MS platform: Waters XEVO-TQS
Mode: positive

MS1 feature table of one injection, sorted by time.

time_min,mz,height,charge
1.57,118.037,6.4e6,-
1.57,117.781,6.2e6,-
1.57,117.909,5.7e6,-
1.57,117.845,5.4e6,-
1.57,117.717,5.4e6,-
1.57,283.171,5.3e6,-
1.57,135.831,5.0e6,-
1.57,118.229,4.1e6,-
1.57,133.527,3.8e6,-
1.57,115.797,3.7e6,-
1.57,199.516,3.4e6,-
1.57,60.817,3.3e6,-
1.59,149.208,7.5e6,-
1.59,349.160,7.2e6,-
1.59,348.648,7.1e6,-
1.59,349.032,6.9e6,-
1.59,282.787,5.4e6,-
1.59,118.165,5.4e6,-
1.59,162.201,5.2e6,-
1.59,282.979,5.1e6,-
1.59,135.895,5.1e6,-
1.59,135.767,4.9e6,-
1.59,144.536,4.8e6,-
1.59,136.023,4.8e6,-
1.59,149.272,4.8e6,-
1.59,60.369,4.5e6,-
1.59,282.595,4.5e6,-
1.59,133.719,4.5e6,-
1.59,129.942,4.3e6,-
1.59,96.340,4.3e6,-
1.59,177.242,4.1e6,-
1.59,149.912,3.9e6,-
1.59,282.531,3.8e6,-
1.59,129.814,3.5e6,-
1.60,149.144,8.9e6,-
1.60,148.376,6.4e6,-
1.60,160.473,5.6e6,-
1.60,282.915,4.8e6,-
1.60,165.273,4.8e6,-
1.60,135.575,4.6e6,-
1.60,97.684,4.5e6,-
1.60,97.556,3.5e6,-
1.62,301.028,5.7e6,-
1.62,282.723,4.1e6,-
1.62,116.373,4.1e6,-
1.62,60.753,3.8e6,-
1.64,164.249,5.7e6,-
1.64,74.258,4.2e6,-
1.64,103.956,3.5e6,-
1.64,58.449,3.4e6,-
1.65,149.848,5.2e6,-
1.65,164.313,5.2e6,-
1.65,150.104,4.6e6,-
1.65,193.755,3.9e6,-
1.65,193.691,3.8e6,-
1.65,150.168,3.7e6,-
1.65,147.928,3.4e6,-
1.67,198.876,3.5e6,-
1.69,300.580,4.4e6,-
1.69,184.283,4.3e6,-
1.69,150.296,4.0e6,-
1.69,98.324,3.3e6,-
1.70,191.003,5.4e6,-
1.70,140.695,5.0e6,-
1.70,115.925,4.2e6,-
1.70,85.011,3.8e6,-
1.70,194.012,3.7e6,-
1.70,194.076,3.7e6,-
1.72,283.043,4.5e6,-
1.72,144.152,4.2e6,-
1.72,60.945,3.0e6,-
1.74,144.472,4.0e6,-
1.74,142.999,3.8e6,-
1.74,143.127,3.7e6,-
1.74,60.689,3.4e6,-
1.74,99.284,3.3e6,-
1.75,194.140,5.0e6,-
1.75,300.516,4.1e6,-
1.77,123.862,6.0e6,-
1.77,278.946,5.0e6,-
1.77,147.992,3.8e6,-
1.79,193.243,7.0e6,-
1.79,200.092,5.7e6,-
1.79,123.798,4.8e6,-
1.79,118.037,4.5e6,-
1.79,123.990,4.1e6,-
1.79,141.399,4.1e6,-
1.79,183.515,4.0e6,-
1.79,124.182,4.0e6,-
1.79,161.369,3.7e6,-
1.79,133.783,3.6e6,-
1.79,101.844,3.2e6,-
1.79,101.780,2.8e6,-
1.80,123.926,5.7e6,-
1.80,142.487,3.3e6,-
1.82,142.615,7.0e6,-
1.82,301.092,4.6e6,-
1.82,123.670,3.9e6,-
1.82,278.818,3.8e6,-
1.84,141.463,4.9e6,-
